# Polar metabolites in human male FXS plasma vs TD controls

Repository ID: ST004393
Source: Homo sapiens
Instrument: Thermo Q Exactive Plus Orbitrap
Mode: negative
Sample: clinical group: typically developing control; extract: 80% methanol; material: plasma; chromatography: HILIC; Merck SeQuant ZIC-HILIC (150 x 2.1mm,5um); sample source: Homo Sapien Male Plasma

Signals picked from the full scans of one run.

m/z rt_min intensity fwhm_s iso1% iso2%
206.068 4.78 9.9e4 13 - -
219.088 4.78 9.3e4 14 - -
95.060 4.78 8.7e4 14 - -
94.992 4.78 8.7e4 37 - -
254.105 4.78 8.4e4 9 - -
226.109 4.78 8.1e4 93 - -
149.071 4.78 7.0e4 23 - -
206.046 4.78 6.8e4 7 - -
105.018 4.78 6.6e4 23 - -
243.062 4.81 7.4e5 14 9 -
343.073 4.81 2.7e5 20 30 -
173.092 4.81 9.0e4 11 - -
192.066 4.81 7.4e4 6 - -
204.064 4.81 7.2e4 17 - -
187.098 4.81 7.2e4 11 - -
139.003 4.81 7.1e4 7 - -
154.050 4.81 7.0e4 10 - -
279.039 4.81 2.8e5 16 8 33
408.142 4.81 2.5e5 12 21 -
142.050 4.83 7.1e5 20 - -
147.044 4.83 4.7e5 16 - -
122.024 4.83 2.0e5 389 - -
158.054 4.83 1.1e5 13 - -
121.059 4.83 8.2e4 23 - -
220.084 4.83 7.6e4 10 - -
344.057 4.83 6.7e4 14 - -
170.091 4.85 7.1e5 16 - -
174.066 4.85 2.3e5 20 - -
351.133 4.85 2.3e5 14 21 -
169.051 4.85 2.0e5 19 - -
115.029 4.85 1.3e5 19 - -
117.045 4.85 1.3e5 19 - -
172.051 4.85 1.2e5 20 - -
253.084 4.85 1.2e5 20 - -
147.055 4.85 1.1e5 19 - -
94.982 4.85 1.1e5 17 - -
187.073 4.85 1.1e5 19 - -
144.019 4.85 1.0e5 16 - -
416.015 4.85 8.0e4 16 22 -
119.043 4.85 7.9e4 6 - -
192.077 4.85 7.1e4 17 - -
154.086 4.85 6.9e4 6 - -
216.052 4.85 6.6e4 9 - -
162.041 4.85 6.6e4 17 - -
218.068 4.88 1.1e5 20 - -
239.093 4.88 1.3e5 6 - -
306.058 4.88 9.9e4 14 - -
139.006 4.90 2.1e5 75 - -
139.014 4.90 9.1e4 20 - -
84.019 4.90 8.3e4 7 - -
123.030 4.90 7.9e4 7 - -
156.066 4.90 6.5e4 24 - -
245.078 4.92 2.4e5 16 5 -
239.105 4.92 1.9e5 6 - -
263.023 4.92 1.4e5 13 10 -
197.045 4.92 1.2e5 13 - -
129.038 4.92 1.1e5 77 - -
170.046 4.92 1.0e5 19 - -
167.045 4.92 9.7e4 16 - -
193.090 4.92 7.5e4 14 - -
135.038 4.92 7.4e4 13 - -
131.043 4.92 6.7e4 6 - -
170.996 4.95 5.4e5 152 - -
301.609 4.95 1.7e5 16 - -
198.113 4.95 7.9e4 14 - -
485.134 4.95 6.8e4 31 - -
185.111 4.97 1.2e5 209 - -
195.905 4.97 9.1e4 24 - -
165.066 4.97 8.1e4 6 - -
172.991 4.97 7.0e4 17 - -
122.975 5.00 2.7e5 85 - -
166.050 5.00 9.7e4 159 - -
105.018 5.00 7.6e4 11 - -
133.013 5.02 7.6e5 57 - -
152.001 5.02 4.3e5 49 - -
79.956 5.02 1.6e5 40 - -
210.931 5.02 1.6e5 23 - -
174.961 5.02 1.3e5 29 - -
311.902 5.02 9.8e4 19 - -
154.061 5.04 2.8e5 23 - -
293.891 5.04 1.7e5 17 - -
370.869 5.04 1.6e5 16 32 -
292.140 5.04 1.3e5 19 27 -
134.972 5.04 7.6e4 14 - -
258.044 5.04 7.0e4 15 - -
194.905 5.07 5.8e5 31 - -
233.924 5.07 3.2e5 19 14 10
137.986 5.07 7.6e4 17 - -
117.927 5.07 7.0e4 19 - -
294.889 5.07 1.0e5 19 - -
292.892 5.09 7.4e5 20 - -
174.954 5.09 6.2e5 24 - -
310.902 5.09 5.5e5 20 - -
155.946 5.09 3.8e5 21 - -
208.934 5.09 3.5e5 26 - -
286.912 5.09 2.4e5 17 - -
91.039 5.09 2.3e5 14 - -
116.034 5.09 2.2e5 39 - -
192.997 5.09 9.8e4 9 - -
312.899 5.09 8.8e4 16 - -
168.049 5.09 7.9e4 11 - -
411.090 5.09 7.6e4 103 - -
99.019 5.12 8.3e5 10 - -
135.030 5.12 7.9e5 17 - -
95.024 5.12 7.2e5 16 - -
125.034 5.12 7.1e5 14 - -
114.018 5.12 6.1e5 19 - -
94.003 5.12 5.7e5 10 - -
138.066 5.12 5.4e5 19 - -
74.023 5.12 4.9e5 157 - -
76.003 5.12 4.6e5 9 - -
138.030 5.12 4.3e5 10 - -
150.030 5.12 4.2e5 10 - -
97.039 5.12 4.0e5 13 - -
96.008 5.12 3.9e5 13 - -
123.019 5.12 3.9e5 21 - -
188.056 5.12 3.7e5 11 - -
165.077 5.12 3.5e5 9 - -
152.046 5.12 3.5e5 20 - -
110.043 5.12 2.7e5 11 - -
115.050 5.12 2.6e5 7 - -
203.093 5.12 2.6e5 11 - -
176.057 5.12 2.5e5 10 - -
156.943 5.12 2.5e5 27 - -
159.029 5.12 2.4e5 323 - -
112.039 5.12 2.3e5 119 - -
98.035 5.12 2.3e5 10 - -
137.046 5.12 2.1e5 10 - -
97.003 5.12 2.1e5 10 - -
148.062 5.12 2.1e5 19 - -
234.921 5.12 1.9e5 17 - -
72.992 5.12 1.9e5 43 - -
94.040 5.12 1.9e5 10 - -
100.998 5.12 1.8e5 6 - -
79.029 5.12 1.8e5 11 - -
136.014 5.12 1.7e5 49 - -
269.979 5.12 1.7e5 9 - -
224.094 5.12 1.6e5 7 - -
137.071 5.12 1.4e5 13 - -
164.057 5.12 1.3e5 10 - -
126.030 5.12 1.2e5 14 - -
93.044 5.12 1.2e5 9 - -
155.045 5.12 1.1e5 37 - -
178.073 5.12 1.0e5 20 - -
215.056 5.12 1.0e5 7 - -
287.990 5.12 9.8e4 9 - -
220.101 5.12 9.4e4 13 - -
180.041 5.12 9.0e4 14 - -
239.068 5.12 8.3e4 9 - -
72.008 5.12 6.8e4 6 - -
270.976 5.12 5.4e5 9 - -
288.909 5.12 7.6e4 21 - -
175.062 5.14 8.4e5 16 - -
198.078 5.14 6.5e5 10 - -
189.077 5.14 6.4e5 20 - -
172.062 5.14 5.4e5 9 - -
173.082 5.14 5.1e5 19 - -
146.035 5.14 5.1e5 17 - -
116.024 5.14 4.4e5 10 - -
184.062 5.14 4.4e5 17 - -
119.024 5.14 4.3e5 9 - -
213.089 5.14 4.3e5 9 - -
187.062 5.14 4.2e5 27 - -
133.040 5.14 4.2e5 20 - -
158.046 5.14 4.2e5 10 - -
160.051 5.14 4.1e5 9 - -
210.078 5.14 3.9e5 19 - -
190.073 5.14 3.9e5 11 - -
164.046 5.14 3.9e5 11 - -
216.089 5.14 3.7e5 20 - -
135.055 5.14 3.5e5 19 - -
288.986 5.14 3.3e5 9 - -
214.073 5.14 3.1e5 33 - -
161.082 5.14 3.1e5 11 - -
183.067 5.14 3.0e5 10 - -
200.094 5.14 2.8e5 11 - -
94.029 5.14 2.7e5 127 - -
166.061 5.14 2.6e5 57 - -
212.094 5.14 2.5e5 11 - -
194.939 5.14 2.5e5 23 - -
156.056 5.14 2.4e5 7 - -
158.071 5.14 2.3e5 29 - -
147.030 5.14 2.3e5 7 - -
164.082 5.14 2.2e5 13 - -
199.073 5.14 2.1e5 21 - -
204.088 5.14 2.0e5 17 - -
185.046 5.14 2.0e5 14 - -
176.082 5.14 1.9e5 7 - -
162.030 5.14 1.9e5 13 - -
158.035 5.14 1.8e5 11 - -
108.032 5.14 1.6e5 16 - -
251.105 5.14 1.6e5 7 - -
151.061 5.14 1.6e5 20 - -
94.976 5.14 1.4e5 37 - -
146.045 5.14 1.3e5 14 - -
217.073 5.14 1.3e5 13 - -
253.120 5.14 1.2e5 12 - -
165.041 5.14 1.1e5 39 - -
267.100 5.14 1.1e5 8 - -
153.066 5.14 1.1e5 10 - -
